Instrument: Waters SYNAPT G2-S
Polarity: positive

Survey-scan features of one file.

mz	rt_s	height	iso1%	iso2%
250.071	577	8.5e2	-	-
833.208	577	5.3e2	-	-
150.023	577	3.7e2	-	-
194.973	578	3.9e2	-	-
337.087	579	5.9e2	-	-
347.168	579	3.8e2	-	-
834.202	580	7.9e2	-	-
136.009	580	4.7e2	-	-
907.220	582	7.3e2	-	-
610.161	582	4.8e2	-	-
344.269	582	3.9e2	-	-
835.198	582	4.1e2	-	-
471.073	582	4.8e2	-	-
906.218	583	6.6e2	-	-
341.213	583	4.3e2	-	-
262.055	583	6.1e2	-	-
908.217	583	4.8e2	-	-
257.191	583	3.9e2	-	-
262.053	583	5.1e2	-	-
173.059	583	4.3e2	-	-
255.029	583	3.6e2	-	-
163.038	583	5.7e2	-	-
237.048	583	5.1e2	-	-
237.058	583	4.3e2	-	-
376.950	583	4.0e2	-	-
947.241	584	4.6e2	-	-
132.015	584	4.2e2	-	-
219.008	584	4.5e2	-	-
136.007	584	3.8e2	-	-
906.227	584	4.2e2	-	-
347.167	584	4.0e2	-	-
278.711	584	4.0e2	-	-
252.029	584	3.7e2	-	-
760.176	584	6.3e2	-	-
280.113	584	3.7e2	-	-
279.129	585	8.0e2	-	-
284.322	585	5.0e2	-	-
536.143	585	4.4e2	-	-
515.520	585	4.3e2	-	-
686.172	585	7.6e2	-	-
337.085	585	6.9e2	-	-
81.070	585	5.6e2	-	-
219.081	585	4.0e2	-	-
113.004	585	7.5e2	-	-
219.007	585	4.8e2	-	-
427.291	585	5.7e2	-	-
321.751	585	3.6e2	-	-
761.178	586	3.9e2	-	-
981.229	586	5.1e2	-	-
263.049	586	3.9e2	-	-
417.050	586	5.9e2	-	-
429.105	586	5.2e2	-	-
214.247	586	3.7e2	-	-
427.070	586	3.9e2	-	-
300.231	586	3.8e2	-	-
455.100	587	6.3e2	-	-
279.130	587	4.7e2	-	-
337.090	587	4.2e2	-	-
445.076	587	4.2e2	-	-
427.057	587	6.2e2	-	-
610.158	588	6.6e2	-	-
833.206	588	6.3e2	83	-
257.191	588	4.0e2	-	-
515.516	588	3.6e2	-	-
906.222	588	6.2e2	-	-
350.102	588	4.1e2	-	-
367.220	591	4.0e2	-	-
347.172	592	4.3e2	-	-
103.020	592	8.6e2	-	-
147.044	592	4.3e2	-	-
686.165	592	4.0e2	-	-
132.016	593	3.9e2	-	-
281.144	593	6.2e2	-	-
313.027	593	6.1e2	-	-
163.038	594	5.8e2	-	-
253.025	594	4.8e2	-	-
833.199	594	7.2e2	-	-
611.157	594	5.1e2	-	-
337.089	594	7.0e2	-	-
161.049	594	6.8e2	-	-
336.991	595	7.0e2	-	-
536.145	595	3.9e2	-	-
300.231	595	3.8e2	-	-
906.214	595	5.0e2	-	-
322.169	595	3.8e2	-	-
610.158	596	6.3e2	-	-
334.326	596	5.9e2	-	-
101.005	596	4.9e2	-	-
337.084	596	7.1e2	-	-
136.009	596	5.4e2	-	-
427.064	597	7.6e2	-	-
514.515	597	6.4e2	-	-
471.074	597	4.8e2	-	-
281.144	597	8.1e2	-	-
279.128	597	6.9e2	-	-
252.029	597	6.2e2	-	-
427.070	597	3.9e2	-	-
470.329	597	3.9e2	-	-
687.172	597	5.7e2	-	-
219.008	597	4.7e2	-	-
427.059	598	5.5e2	-	-
337.090	598	8.0e2	-	-
427.293	598	3.9e2	-	-
536.144	598	4.3e2	-	-
337.080	598	4.5e2	-	-
610.162	598	4.5e2	-	-
107.015	598	4.4e2	-	-
255.027	598	4.1e2	-	-
239.019	599	4.0e2	-	-
265.042	600	7.6e2	-	-
907.218	600	5.2e2	29	-
147.044	600	4.4e2	-	-
906.222	600	5.3e2	-	-
139.999	600	4.4e2	-	-
948.242	600	3.9e2	-	-
455.104	600	3.8e2	-	-
305.292	600	5.4e2	-	-
217.045	600	5.1e2	-	-
300.230	600	4.1e2	-	-
686.162	600	3.8e2	-	-
81.070	600	5.5e2	-	-
321.749	600	4.1e2	-	-
611.160	604	4.2e2	-	-
237.058	605	5.9e2	-	-
295.122	605	5.4e2	-	-
176.069	605	5.7e2	-	-
194.973	605	4.5e2	-	-
238.018	605	4.4e2	-	-
463.089	605	4.2e2	-	-
427.288	606	5.5e2	-	-
334.326	606	5.0e2	-	-
761.192	606	4.2e2	-	-
761.184	606	5.7e2	-	-
447.115	606	5.1e2	-	-
262.052	606	5.0e2	-	-
364.175	607	5.7e2	-	-
686.175	607	5.9e2	-	-
347.166	607	4.1e2	-	-
145.029	607	4.7e2	-	-
833.209	608	5.2e2	-	-
238.019	608	5.8e2	-	-
761.178	608	4.3e2	-	-
240.262	608	4.2e2	-	-
836.196	608	3.7e2	-	-
447.116	608	3.8e2	48	-
687.167	609	3.7e2	56	-
237.058	609	6.3e2	-	-
219.008	609	4.7e2	-	-
295.121	609	4.0e2	-	-
455.100	610	8.3e2	-	-
471.072	610	4.8e2	-	-
136.009	610	5.7e2	-	-
376.950	610	4.2e2	-	-
132.015	610	4.1e2	-	-
173.059	610	4.1e2	-	-
300.228	611	5.2e2	-	-
321.752	612	4.7e2	-	-
281.142	612	4.1e2	-	-
685.163	612	3.9e2	-	-
252.026	612	3.6e2	-	-
833.201	612	7.0e2	-	-
161.049	613	3.6e2	-	-
281.145	613	6.4e2	-	-
832.211	613	6.2e2	-	-
147.157	613	4.6e2	-	-
238.017	613	4.1e2	-	-
391.040	614	7.1e2	-	-
367.223	614	5.2e2	-	-
313.028	614	4.1e2	-	-
190.198	614	5.1e2	-	-
252.019	614	5.0e2	-	-
347.168	614	4.3e2	-	-
93.000	615	7.3e2	-	-
514.515	615	5.5e2	-	-
257.957	615	3.8e2	-	-
238.147	615	8.0e2	29	-
124.022	615	5.8e2	-	-
214.949	615	5.0e2	-	-
250.072	616	5.2e2	-	-
451.058	616	5.0e2	-	-
219.081	616	4.5e2	-	-
408.999	616	4.2e2	-	-
458.454	617	5.1e2	-	-
761.187	617	5.0e2	-	-
87.091	617	4.5e2	-	-
832.202	617	7.1e2	-	-
561.042	617	5.6e2	-	-
514.512	617	5.5e2	-	-
334.325	617	4.2e2	-	-
238.103	617	4.1e2	-	-
451.063	618	3.9e2	-	-
269.107	618	6.6e2	-	-
348.987	618	4.9e2	-	-
161.042	619	7.2e2	-	-
324.186	619	6.0e2	-	-
295.121	619	4.2e2	-	-
300.231	619	3.9e2	-	-
334.325	620	4.0e2	-	-
906.218	620	5.5e2	-	-
313.029	620	4.8e2	-	-
429.107	623	5.2e2	-	-
265.039	623	4.2e2	-	-
361.082	623	4.2e2	-	-
252.022	623	6.5e2	-	-
269.110	623	6.2e2	-	-
429.058	624	4.8e2	-	-
300.232	624	6.4e2	-	-
133.029	624	6.4e2	-	-
374.925	624	4.5e2	-	-
321.750	624	4.4e2	-	-
232.046	624	3.8e2	-	-
147.046	625	3.8e2	-	-
250.073	626	4.5e2	-	-
391.041	626	7.5e2	-	-
561.040	626	5.5e2	-	-
237.056	626	4.9e2	-	-
233.237	626	6.1e2	-	-
158.009	626	8.4e2	-	-
441.074	626	4.8e2	-	-
341.209	626	8.6e2	19	-
337.085	626	6.7e2	-	-
686.169	626	6.2e2	50	-
257.959	626	5.5e2	-	-
334.328	627	4.8e2	-	-
293.027	627	4.6e2	-	-
336.989	627	3.8e2	-	-
408.999	627	6.6e2	-	-
214.948	627	5.6e2	-	-
99.978	627	3.9e2	-	-
354.159	628	6.9e2	-	-
233.238	628	6.0e2	-	-
102.967	628	5.8e2	-	-
451.061	628	4.5e2	-	-
250.071	628	4.7e2	-	-
348.982	629	8.6e2	-	-
410.051	629	4.8e2	-	-
275.017	629	4.7e2	-	-
441.078	629	3.8e2	39	-
278.711	631	6.0e2	-	-
833.208	633	5.6e2	-	-
470.329	633	5.8e2	-	-
429.059	633	4.2e2	-	-
297.139	634	7.7e2	-	-
133.029	634	7.1e2	-	-
410.265	634	4.1e2	-	-
363.193	634	3.9e2	-	-
252.025	635	4.5e2	-	-
445.077	635	4.0e2	-	-
295.125	635	4.0e2	-	-
252.022	636	4.8e2	-	-
113.004	636	7.3e2	-	-
257.191	636	5.5e2	-	-
336.990	636	4.9e2	-	-
176.069	636	4.7e2	-	-
687.171	636	3.7e2	-	-
610.157	636	7.0e2	-	-
300.231	636	5.6e2	-	-
514.513	636	5.0e2	-	-
295.122	636	4.0e2	-	-
214.999	636	3.8e2	-	-
391.040	637	5.0e2	-	-
161.059	637	4.0e2	-	-
313.027	637	3.8e2	-	-
265.042	637	3.8e2	-	-
408.999	637	4.2e2	-	-
834.202	637	7.2e2	-	-
233.009	638	7.8e2	-	-
263.099	638	7.4e2	-	-
686.169	638	6.5e2	-	-
79.054	638	4.6e2	-	-
364.792	638	4.6e2	-	-
295.123	638	5.2e2	-	-
759.192	638	6.2e2	-	-
262.054	638	6.2e2	-	-
364.274	638	4.6e2	-	-
561.044	638	4.1e2	30	-
280.112	639	4.1e2	-	-
101.004	640	6.8e2	-	-
321.750	640	6.4e2	-	-
364.790	640	4.9e2	-	-
233.077	640	3.8e2	-	-
319.037	640	3.8e2	-	-
124.022	641	5.9e2	-	-
295.122	642	3.9e2	-	-
455.100	643	4.2e2	-	-
361.352	645	6.1e2	-	-
147.044	645	4.9e2	-	-
367.225	645	4.7e2	-	-
324.180	645	4.4e2	-	-
463.083	645	4.4e2	-	-
161.048	645	4.2e2	-	-
337.085	646	7.9e2	-	-
237.051	646	6.2e2	-	-
428.060	646	5.4e2	-	-
219.008	646	5.1e2	-	-
137.005	646	4.0e2	-	-
686.176	646	4.4e2	-	-
833.202	646	7.8e2	-	-
276.278	646	7.4e2	-	-
361.080	646	7.0e2	-	-
321.235	647	4.3e2	-	-
362.357	647	3.8e2	-	-
347.170	647	3.8e2	-	-
279.128	648	7.7e2	-	-
610.156	648	5.6e2	-	-
470.329	648	4.7e2	-	-
486.484	648	4.5e2	-	-
319.318	649	5.2e2	-	-
907.214	649	3.8e2	-	-
237.057	650	4.6e2	-	-
455.099	650	5.3e2	-	-
342.755	650	4.2e2	-	-
265.040	650	4.0e2	-	-
514.517	650	3.9e2	-	-
237.054	651	8.5e2	-	-
238.019	651	4.0e2	-	-
278.711	652	7.9e2	-	-
93.000	652	7.6e2	-	-
133.029	653	7.8e2	-	-
364.177	653	6.0e2	-	-
832.195	653	4.8e2	-	-
190.198	653	4.7e2	-	-
176.071	654	4.5e2	-	-
338.162	654	3.9e2	-	-
322.251	654	4.0e2	-	-
334.327	654	3.9e2	-	-
427.289	654	7.7e2	31	-
906.216	654	4.1e2	-	-
832.201	654	7.6e2	-	-
173.059	654	4.8e2	-	-
265.043	654	4.7e2	-	-
761.183	654	4.4e2	-	-
411.095	655	7.9e2	40	-
362.358	655	5.2e2	-	-
257.190	655	5.0e2	-	-
136.010	655	4.9e2	-	-
150.023	655	4.1e2	-	-
337.087	655	8.1e2	-	-
113.106	655	4.8e2	-	-
81.070	655	4.8e2	-	-
410.262	655	4.6e2	-	-
280.110	655	3.9e2	-	-
409.049	655	7.0e2	-	-
62.990	655	3.7e2	-	-
281.144	655	6.0e2	-	-
107.014	655	4.2e2	-	-
284.321	655	3.7e2	-	-
760.186	655	8.2e2	-	-
364.275	656	4.5e2	56	-
132.016	658	4.6e2	-	-
317.077	658	4.0e2	-	-
262.055	658	6.1e2	-	-
336.994	658	4.9e2	-	-
759.195	658	4.8e2	-	-
686.176	658	5.8e2	-	-
407.832	658	5.5e2	-	-
411.095	658	8.4e2	-	-
610.158	658	5.4e2	-	-
447.116	659	4.0e2	-	-
235.671	659	3.9e2	-	-
833.209	659	5.3e2	-	-
236.051	660	5.9e2	-	-
409.053	660	3.9e2	-	-
161.047	660	5.0e2	-	-
136.009	660	4.6e2	-	-
279.211	660	4.0e2	-	-
194.972	661	4.7e2	-	-
233.010	661	4.2e2	-	-
219.010	661	4.0e2	-	-
233.238	662	5.7e2	-	-
250.070	662	5.7e2	-	-
760.180	662	5.5e2	-	-
687.169	662	3.8e2	-	-
386.308	663	5.2e2	-	-
833.198	664	5.9e2	-	-
300.233	664	4.0e2	-	-
536.140	664	4.0e2	-	-
299.713	664	5.3e2	-	-
761.193	665	3.9e2	-	-
376.949	665	5.2e2	-	-
611.164	665	4.6e2	-	-
238.020	665	3.9e2	-	-
311.037	665	5.3e2	-	-
445.068	666	5.0e2	-	-
338.162	666	5.0e2	-	-
832.195	666	4.5e2	-	-
238.016	666	4.2e2	-	-
337.080	667	4.3e2	-	-
410.262	667	3.9e2	-	-
343.269	667	8.0e2	-	-
367.224	667	7.4e2	-	-
760.186	667	5.6e2	-	-
759.191	667	6.9e2	-	-
907.220	667	4.4e2	-	-
262.051	667	4.5e2	-	-
906.216	667	4.1e2	-	-
113.004	668	4.8e2	-	-
407.313	668	5.5e2	-	-
214.246	668	3.9e2	-	-
453.307	668	3.8e2	-	-
